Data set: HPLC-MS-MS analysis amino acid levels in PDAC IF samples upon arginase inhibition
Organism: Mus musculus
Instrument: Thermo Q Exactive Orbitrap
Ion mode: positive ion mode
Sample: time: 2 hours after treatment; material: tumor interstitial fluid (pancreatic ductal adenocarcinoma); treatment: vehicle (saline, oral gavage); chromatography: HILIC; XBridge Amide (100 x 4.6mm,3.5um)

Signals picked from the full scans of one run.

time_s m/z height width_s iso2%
322 316.3202 1.1e5 9 -
322 243.0988 1.1e5 6 -
322 174.0508 1.0e5 7 -
322 474.3560 9.8e4 6 -
322 335.2207 9.6e4 7 -
322 317.2107 9.5e4 7 -
322 299.1486 9.2e4 6 -
322 272.2943 8.7e4 7 -
322 343.1877 8.6e4 6 -
322 346.3096 7.8e4 6 -
322 124.9996 7.7e4 9 -
322 469.1948 6.5e4 6 -
322 362.7589 6.1e4 6 -
322 268.2036 6.0e4 7 -
322 442.3879 6.0e4 6 -
322 274.2737 6.0e4 6 -
322 326.1377 5.8e4 7 -
322 372.2737 5.5e4 10 -
322 466.1739 5.3e4 6 -
322 369.3828 4.5e4 6 -
322 386.2540 4.4e4 14 -
322 401.1921 4.0e4 6 -
322 272.2580 3.4e4 7 -
324 388.2519 7.6e5 9 -
324 239.1485 6.9e5 9 -
324 256.1751 6.7e5 9 -
324 432.2794 6.4e5 9 -
324 447.1509 5.0e5 10 -
324 282.1120 2.3e5 10 -
324 283.1747 2.0e5 9 -
324 467.2483 1.9e5 13 -
324 200.2370 1.9e5 6 -
324 414.3566 1.8e5 7 -
324 476.3721 1.8e5 7 -
324 244.2631 1.6e5 6 -
324 249.0825 1.6e5 7 -
324 184.0732 1.5e5 9 -
324 472.3414 1.1e5 7 -
324 431.1769 9.3e4 9 -
324 285.2896 9.3e4 6 -
324 218.1899 9.1e4 6 -
324 327.2006 5.3e4 6 -
324 89.0570 4.3e4 6 -
324 312.3256 3.0e4 11 -
325 365.1566 7.2e5 7 -
325 453.2086 6.7e5 7 -
325 409.1825 6.7e5 7 -
325 321.1304 5.9e5 8 -
325 483.2223 5.9e5 10 -
325 476.3055 4.9e5 9 -
325 188.0664 4.8e5 11 -
325 497.2350 3.6e5 7 -
325 212.1489 2.1e5 8 -
325 446.3247 2.0e5 7 -
325 305.1566 1.3e5 7 -
325 156.0401 1.3e5 10 -
325 241.1908 1.2e5 8 -
325 287.0383 1.1e5 7 -
325 178.0893 1.0e5 8 -
325 191.0077 9.3e4 10 -
325 349.1824 8.2e4 7 -
325 412.3413 7.5e4 6 -
325 264.1017 4.8e4 6 -
325 108.0572 4.6e4 17 -
327 277.1044 6.3e5 7 -
327 233.0782 5.4e5 9 -
327 422.3254 4.8e5 7 -
327 371.3260 3.1e5 6 -
327 123.0498 1.6e5 7 -
327 401.2608 1.6e5 9 -
327 288.2530 1.3e5 9 -
327 423.2742 1.2e5 9 -
327 261.1306 1.1e5 7 -
327 185.1647 9.1e4 7 -
327 393.2085 9.0e4 4 -
327 204.1051 8.4e4 9 -
327 374.3260 8.0e4 6 -
327 420.3092 7.6e4 9 -
327 379.2480 7.4e4 9 -
327 89.0708 3.1e4 32 -
328 164.0817 1.6e5 7 -
328 467.3000 1.3e5 9 -
328 489.3133 1.2e5 10 -
328 196.9642 1.0e5 9 -
328 290.1269 4.5e4 6 -
328 316.2838 4.1e4 14 -
328 133.0858 3.1e4 9 -
329 124.0522 2.8e5 9 -
329 67.0417 2.3e5 106 -
329 386.3257 2.1e5 9 -
329 228.1727 1.7e5 9 -
329 212.9383 1.6e5 9 -
329 209.1646 1.1e5 7 -
329 440.3086 1.0e5 9 -
329 119.0602 6.5e4 10 -
329 455.7517 4.0e4 6 -
329 438.3782 3.3e4 27 -
331 189.0522 7.8e5 9 8
331 151.0963 5.3e5 9 -
331 173.0783 4.0e5 10 -
331 253.1326 2.9e5 9 -
331 168.1228 2.6e5 9 -
331 208.1541 2.6e5 10 -
331 206.1386 1.2e5 12 -
331 315.1334 6.0e4 7 -
331 71.3058 3.5e4 6 -
331 186.2214 3.2e4 13 -
332 394.2945 7.8e5 9 -
332 202.9690 1.5e5 23 -
332 185.1282 1.5e5 9 -
332 318.2997 1.2e5 12 -
332 81.0462 8.3e4 6 -
332 165.1134 6.4e4 17 -
332 243.1814 5.6e4 7 -
332 473.2640 5.4e4 15 -
332 248.1697 5.0e4 20 -
332 419.1920 4.6e4 6 -
332 384.3103 3.5e4 6 -
332 126.0773 3.2e4 12 -
334 112.8956 4.8e5 16 -
334 96.9217 2.8e5 13 -
334 272.1854 1.9e5 9 -
334 98.9186 7.9e4 13 -
334 121.9744 3.8e4 10 -
334 223.0841 3.1e4 7 -
335 192.9662 3.6e5 12 -
335 176.9923 3.3e5 12 -
335 494.3599 1.3e5 12 -
335 161.0183 1.0e5 10 -
335 240.1494 7.5e4 12 -
335 197.0894 6.1e4 10 -
335 410.2661 4.8e4 7 -
335 194.9642 4.6e4 12 -
335 299.3053 4.2e4 7 -
335 268.2631 3.7e4 6 -
335 139.9146 3.2e4 9 -
335 155.0870 3.1e4 9 -
337 441.3315 1.5e5 13 -
337 114.8926 1.3e5 16 -
337 83.0629 1.0e5 36 -
337 117.1134 9.2e4 13 -
337 153.0899 7.8e4 13 -
337 367.2715 4.9e4 6 -
337 236.9151 4.4e4 15 -
338 244.1905 2.1e5 13 -
338 392.2787 1.6e5 10 -
338 118.0660 1.4e5 20 -
338 302.2434 1.1e5 9 -
338 226.1800 7.7e4 13 -
338 329.1135 3.1e4 12 -
340 357.2854 2.6e5 10 -
340 111.0552 1.2e5 17 -
340 83.0576 8.1e4 14 -
340 325.1068 7.7e4 12 -
340 186.9879 7.6e4 10 -
340 202.9619 7.1e4 10 -
340 212.9712 4.5e4 12 -
340 282.1463 4.2e4 7 -
340 365.2769 3.9e4 7 -
340 301.1866 3.8e4 15 -
340 262.9822 3.6e4 16 -
340 247.0089 3.6e4 9 -
340 111.0664 3.2e4 29 -
340 289.2233 2.9e4 9 -
341 401.3477 5.6e5 10 -
341 298.0964 3.8e5 10 -
341 381.2508 1.2e5 7 -
341 240.2318 6.2e4 10 -
341 472.3992 5.8e4 9 -
341 303.2386 4.4e4 9 -
341 492.3437 4.1e4 10 -
341 291.6466 3.8e4 15 -
343 490.3288 1.3e5 9 -
343 488.3110 6.6e4 10 -
343 358.2947 3.8e4 7 -
343 492.3669 3.0e4 7 -
344 368.2788 6.8e5 10 -
344 464.3360 2.5e5 13 -
344 221.1695 6.6e4 16 -
346 131.0814 1.1e5 23 -
346 302.1753 6.0e4 10 -
347 184.0730 2.4e5 14 -
347 124.9997 5.4e4 14 -
348 452.3134 1.5e5 9 -
348 271.2741 1.0e5 9 -
348 490.3520 4.9e4 7 -
348 356.2789 4.7e4 10 -
348 157.1698 4.1e4 27 -
348 164.0739 3.7e4 11 -
348 280.6544 3.1e4 11 -
350 462.2974 4.4e5 9 -
350 444.3678 3.4e5 7 -
350 476.2541 1.7e5 10 -
350 302.3046 1.1e5 11 -
350 366.2627 8.6e4 7 -
350 460.2779 7.8e4 7 -
350 466.3513 7.7e4 6 -
350 491.2274 7.5e4 9 -
350 348.2737 6.7e4 16 -
350 468.3681 6.3e4 6 -
